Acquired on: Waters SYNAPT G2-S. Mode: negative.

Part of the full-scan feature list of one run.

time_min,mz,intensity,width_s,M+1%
2.92,375.129,2.7e3,20,-
2.92,427.198,2.6e3,24,-
2.92,199.098,2.3e3,46,-
2.92,252.944,2.3e3,29,-
2.98,449.109,5.3e4,20,-
2.98,345.156,1.1e4,25,-
2.98,109.029,1.0e4,37,8
2.98,351.018,9.5e3,20,17
2.98,378.159,8.3e3,17,-
2.98,135.009,6.6e3,29,-
2.98,598.128,5.8e3,25,-
2.98,319.139,5.6e3,12,-
2.98,461.109,4.9e3,29,-
2.98,164.072,3.1e3,46,-
2.98,229.018,2.5e3,17,-
3.04,172.098,2.5e5,16,-
3.04,447.094,1.0e5,16,20
3.04,361.150,9.0e4,16,16
3.04,292.047,4.5e4,20,-
3.04,380.175,2.0e4,20,21
3.04,121.030,1.9e4,16,-
3.04,567.043,1.8e4,17,-
3.04,481.100,1.4e4,16,-
3.04,212.002,1.4e4,20,-
3.04,272.023,1.3e4,25,-
3.04,219.124,7.2e3,16,-
3.04,383.133,6.6e3,16,-
3.04,353.034,4.4e3,25,-
3.04,637.140,3.6e3,16,-
3.04,363.075,3.3e3,16,-
3.04,503.082,2.8e3,12,-
3.04,323.060,2.6e3,12,-
3.12,320.118,3.7e4,25,-
3.12,349.003,2.4e4,20,19
3.12,234.974,1.6e4,17,-
3.12,269.046,1.4e4,20,-
3.12,345.120,9.1e3,34,-
3.12,557.133,3.9e3,36,28
3.12,219.069,3.1e3,12,-
3.12,236.095,3.0e3,25,-
3.12,543.047,2.3e3,20,-
3.18,347.135,5.4e4,17,-
3.18,175.025,1.9e4,17,-
3.18,113.024,1.2e4,17,-
3.18,359.134,7.8e3,25,-
3.18,309.102,6.8e3,17,-
3.18,260.990,6.6e3,20,-
3.18,232.976,5.2e3,71,-
3.18,271.155,3.5e3,37,-
3.18,259.029,2.4e3,29,-
3.26,417.119,1.6e6,12,19
3.26,537.069,1.8e5,12,20
3.26,433.114,4.2e4,20,-
3.26,515.087,3.4e4,17,23
3.26,531.081,9.5e3,29,-
3.26,418.208,4.5e3,24,-
3.26,658.022,4.1e3,20,-
3.32,385.187,4.8e4,25,-
3.32,377.146,2.5e4,17,-
3.32,201.113,1.5e4,37,-
3.32,433.208,8.0e3,20,-
3.32,347.171,7.7e3,17,15
3.32,363.166,7.7e3,17,-
3.32,452.956,4.4e3,16,-
3.32,547.146,4.2e3,20,-
3.32,365.089,4.1e3,17,-
3.32,435.223,3.5e3,17,-
3.32,248.990,2.7e3,20,-
3.40,333.007,1.0e6,16,13
3.40,253.050,5.5e5,20,12
3.40,337.038,1.7e4,29,-
3.40,335.022,1.5e4,29,25
3.40,475.088,7.7e3,24,-
3.40,477.102,6.0e3,20,-
3.40,255.066,5.5e3,20,-
3.40,215.002,5.5e3,29,11
3.40,560.060,4.7e3,20,-
3.40,224.047,4.2e3,20,-
3.40,223.040,3.6e3,16,-
3.40,225.055,3.0e3,20,-
3.40,346.132,3.0e3,24,-
3.40,209.061,2.9e3,16,-
3.40,195.045,2.7e3,20,-
3.40,497.075,2.1e3,69,-
3.46,269.045,8.6e4,17,14
3.46,277.129,1.1e4,17,-
3.46,505.098,8.9e3,17,-
3.46,289.165,5.5e3,20,-
3.46,529.133,4.0e3,16,-
3.52,363.017,1.6e5,16,16
3.52,283.061,4.9e4,16,15
3.52,365.032,3.6e4,16,14
3.52,121.029,1.9e4,16,-
3.52,268.037,1.6e4,16,-
3.52,285.076,1.3e4,16,14
3.52,116.928,1.3e4,208,-
3.52,240.042,4.8e3,16,-
3.52,193.035,4.0e3,29,-
3.52,254.856,4.0e3,126,-
3.52,184.098,2.5e3,16,-
